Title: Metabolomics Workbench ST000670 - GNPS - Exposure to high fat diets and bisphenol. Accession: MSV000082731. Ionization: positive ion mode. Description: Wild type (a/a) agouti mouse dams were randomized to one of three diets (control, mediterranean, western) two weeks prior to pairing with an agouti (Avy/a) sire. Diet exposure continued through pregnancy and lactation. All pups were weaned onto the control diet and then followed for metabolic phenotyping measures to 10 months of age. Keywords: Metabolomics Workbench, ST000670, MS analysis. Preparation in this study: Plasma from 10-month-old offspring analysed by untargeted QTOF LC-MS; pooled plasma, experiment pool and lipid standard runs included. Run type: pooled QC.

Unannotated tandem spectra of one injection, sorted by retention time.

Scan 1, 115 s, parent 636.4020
636.399:999 621.417:214 184.073:163 621.325:30 614.483:28

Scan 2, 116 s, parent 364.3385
364.341:999 347.176:382 322.229:381 151.095:227 252.052:216 329.257:134 347.240:120 323.186:116 340.244:115 319.278:91 347.263:86 329.199:84 346.315:69 127.088:62 84.082:59 251.042:58 196.123:52 281.117:46 57.072:35 329.179:33 90.075:31 341.188:30 196.141:26 329.285:17 321.227:17 318.969:16

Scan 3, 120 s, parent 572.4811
510.355:999 373.233:323 372.230:245 133.086:127 184.074:117 371.227:95 568.408:87 555.434:86 492.343:80 177.111:65 134.089:50 89.061:44

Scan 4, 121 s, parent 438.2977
438.297:999 239.148:516 266.283:280 421.354:254 133.085:170 284.294:152 420.285:130 336.328:122 319.296:109 89.060:63 364.259:33 177.109:26 239.177:25 319.319:23 301.289:22 155.011:22 378.233:21 151.096:21

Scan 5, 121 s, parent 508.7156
438.297:999 266.285:474 104.107:438 239.148:430 438.378:378 421.356:284 184.073:224 284.292:196 420.285:172 336.329:108 125.001:102 86.099:81 241.095:66 284.301:60 438.247:59 88.113:49 506.753:43 491.367:42 301.288:41 453.128:40

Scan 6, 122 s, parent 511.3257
184.073:999 493.348:335 185.076:187 104.108:161 492.343:59 125.000:52 105.110:46

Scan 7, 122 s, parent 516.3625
512.359:999 516.361:388 457.288:165 184.073:154 494.353:127 185.076:88 511.356:72 186.078:53

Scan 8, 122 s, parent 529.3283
516.360:999 512.361:836 457.288:519 329.207:154 104.108:145 492.344:120 327.289:107 413.264:106 330.209:87 328.209:78 511.351:77 463.217:70 494.347:64 512.427:61 89.060:56 133.088:55 470.264:46 184.071:41

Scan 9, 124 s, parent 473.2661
353.186:999 473.263:891 336.296:250 353.325:243 318.281:72

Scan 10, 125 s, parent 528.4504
377.091:999 321.028:613 433.153:537 329.207:386 489.214:365 328.204:308 511.410:189 327.202:156 469.270:153 133.086:125 147.020:95 506.354:84 511.190:73 335.177:67 89.061:64 165.030:63 241.062:56 177.111:54 134.089:50 223.051:49 271.205:47 506.243:45 279.116:45

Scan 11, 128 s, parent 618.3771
618.377:999 88.114:253 531.271:34 119.085:11 589.325:11 595.429:11

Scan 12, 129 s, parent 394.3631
195.123:999 377.326:522 133.086:214 89.061:125 177.112:60

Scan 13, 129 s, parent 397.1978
377.326:999 195.122:891 352.321:572 119.086:448 394.351:439 397.200:436 335.295:247 314.208:147 332.220:129 263.127:86 133.085:73 313.205:62 177.111:53 151.097:51 331.213:42 374.262:41

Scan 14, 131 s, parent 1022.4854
569.229:999 534.272:622 433.152:247 569.418:132 1022.485:124 546.351:44

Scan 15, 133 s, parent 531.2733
531.273:999 119.086:561 184.073:390 524.368:173 133.065:95 397.201:78 472.290:66 411.180:63 263.127:41 307.118:38 235.147:23

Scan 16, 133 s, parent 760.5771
553.256:999 760.579:881 547.332:112

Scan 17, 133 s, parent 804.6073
760.576:999 804.602:685 553.257:251 547.332:150 591.358:60

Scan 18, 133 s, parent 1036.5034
531.274:999 804.596:533 548.299:499 1036.504:292 760.574:207 397.201:57 547.341:50 547.271:49 591.357:45 553.255:42

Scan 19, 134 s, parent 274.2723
274.272:999 173.129:427 215.141:68 95.086:45

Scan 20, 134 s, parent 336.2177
331.216:999 313.206:938 295.194:339 274.268:144 283.188:80 257.144:76 56.965:60 149.022:58 171.051:41

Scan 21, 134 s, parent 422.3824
355.280:999 331.217:350 422.381:258 313.205:245 195.122:64 377.328:41

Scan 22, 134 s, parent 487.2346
443.334:999 487.234:144 235.108:49

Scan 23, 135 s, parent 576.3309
576.330:999 531.271:558 119.085:300 377.090:271 489.213:174 433.149:127 321.027:126 263.127:102 397.199:84 133.064:65 307.117:32 411.179:31 506.359:24

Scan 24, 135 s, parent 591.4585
591.458:999 576.329:557 531.270:476 263.127:83 59.062:71 339.248:67 397.198:57 411.178:39 574.455:33 119.085:32 377.087:30 311.220:29 556.445:29 573.448:26 532.280:25 133.065:24 489.216:24

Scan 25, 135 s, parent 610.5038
591.456:999 593.473:604 575.464:603 591.331:389 279.231:302 557.454:246 576.330:193 531.272:162 610.504:147 403.355:121 339.252:84 277.215:66 295.225:64 463.340:61 315.250:46 297.242:42 391.358:42

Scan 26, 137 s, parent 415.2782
331.215:999 313.204:974 415.281:530 295.193:290 378.269:275 355.216:259 378.358:259 373.226:229 333.295:111 373.265:102 119.088:86 396.212:72 332.220:71 355.250:62 378.212:52 314.209:50 350.324:47 349.224:46

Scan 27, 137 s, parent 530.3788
530.371:999 471.295:308 331.215:233 313.205:137 415.281:70 341.306:56 355.222:38 274.278:38 373.226:37 347.313:32 104.110:23 373.256:23 415.213:20 415.316:16 349.226:15 378.268:13

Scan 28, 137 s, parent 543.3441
530.372:999 471.297:554 341.303:145 331.212:50

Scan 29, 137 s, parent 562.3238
546.352:999 562.324:672 487.278:490 341.304:294 503.250:109 146.982:75

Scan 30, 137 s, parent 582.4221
524.371:999 562.326:879 546.348:468 184.074:451 487.277:298 503.252:249 582.427:133 341.306:81 506.365:69 545.407:49 562.417:44

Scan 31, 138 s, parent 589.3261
589.325:999 59.063:176 524.369:138 562.324:55 184.074:39 546.350:34 562.415:16 506.363:16 487.278:11 503.256:11 311.253:11 531.271:9 341.302:8 582.414:8

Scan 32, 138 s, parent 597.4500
589.426:999 597.446:680 589.323:490 579.498:64 524.371:56 561.485:53

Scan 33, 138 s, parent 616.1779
616.173:999 597.446:858 589.426:399 589.320:151 557.168:81 579.489:75 589.338:65 561.493:40 337.233:38

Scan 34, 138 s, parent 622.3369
616.458:999 622.335:943 616.173:589 597.451:250 557.164:143 589.420:74 562.315:69 589.320:66 506.292:61 615.455:54 184.073:53 338.238:45 399.325:42

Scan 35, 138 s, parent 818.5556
628.498:999 818.556:453 415.253:331 133.086:42

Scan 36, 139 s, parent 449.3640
383.197:999 383.331:344 449.362:212 147.080:64 327.135:52 211.050:48 431.347:47

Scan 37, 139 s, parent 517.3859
517.384:999 383.196:365 237.143:250 449.360:238 239.157:155 383.331:139 461.184:136 321.242:95 449.300:87 413.337:60 449.202:56 211.053:50 350.182:49 303.222:46 405.117:40 458.258:32 219.139:27 391.375:26 449.406:21 461.168:18 301.208:17 271.224:16 134.067:15

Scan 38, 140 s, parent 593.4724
584.471:999 371.226:398 593.473:185 558.455:65 177.111:51 567.444:50 575.465:50 133.086:49

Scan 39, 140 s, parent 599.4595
599.463:999 577.481:587 595.429:477 584.472:363 559.468:323 560.473:284 595.490:256 593.469:153 279.232:128 391.357:125 435.341:119 595.379:104 405.374:90 393.367:89 595.244:83 558.456:81 417.338:79 535.193:69 593.496:68 595.327:63 578.478:62 371.225:58 533.347:57 577.407:41 524.367:39 524.452:39 475.411:37 311.254:34

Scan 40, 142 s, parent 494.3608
494.360:999 341.305:854 482.325:360 331.147:163 235.148:94 482.404:87 477.392:72 184.072:67 441.370:58 181.026:50 482.365:50 459.379:43 104.107:42 283.177:36

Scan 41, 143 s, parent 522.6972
184.072:999 494.359:669 504.349:319 104.108:149 477.391:140 403.210:123 494.399:119 124.999:66 341.304:60 504.407:58 339.288:51 258.112:51 482.335:43

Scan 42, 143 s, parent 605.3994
605.402:999 184.074:832 506.359:226 524.371:224 125.000:99 341.306:94 447.288:40

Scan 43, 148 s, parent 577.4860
487.278:999 577.479:389 546.350:266 341.303:158 559.468:129 546.403:45

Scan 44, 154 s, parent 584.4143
219.174:999 220.177:755 457.349:64

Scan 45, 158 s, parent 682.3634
682.359:999 637.302:190 659.283:109 581.239:97 525.177:20

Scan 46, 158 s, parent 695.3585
695.355:999 682.358:180 59.062:114 637.299:113 581.239:73 525.177:23 638.307:13 635.451:8 580.537:8

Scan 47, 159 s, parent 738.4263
738.416:999 724.403:292 637.300:261 102.128:214 581.238:102 102.091:28 659.283:23 525.179:22

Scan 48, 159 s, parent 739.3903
638.305:999 637.301:712 102.128:627 581.239:376 582.243:364 102.092:112 103.131:111 659.282:106 525.177:94 526.181:63 103.088:59

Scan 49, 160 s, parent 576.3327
531.272:999 119.085:237 576.331:190 263.128:101 397.200:85 411.179:73 133.065:68

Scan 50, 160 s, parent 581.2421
581.240:999 531.273:213 525.177:150 337.023:69 576.327:60 393.084:49 469.114:39 263.128:25 397.199:21 411.181:12 239.044:9 147.116:9

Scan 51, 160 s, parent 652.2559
581.240:999 525.182:270 337.023:144 635.291:140 531.276:91 393.085:75 469.114:59
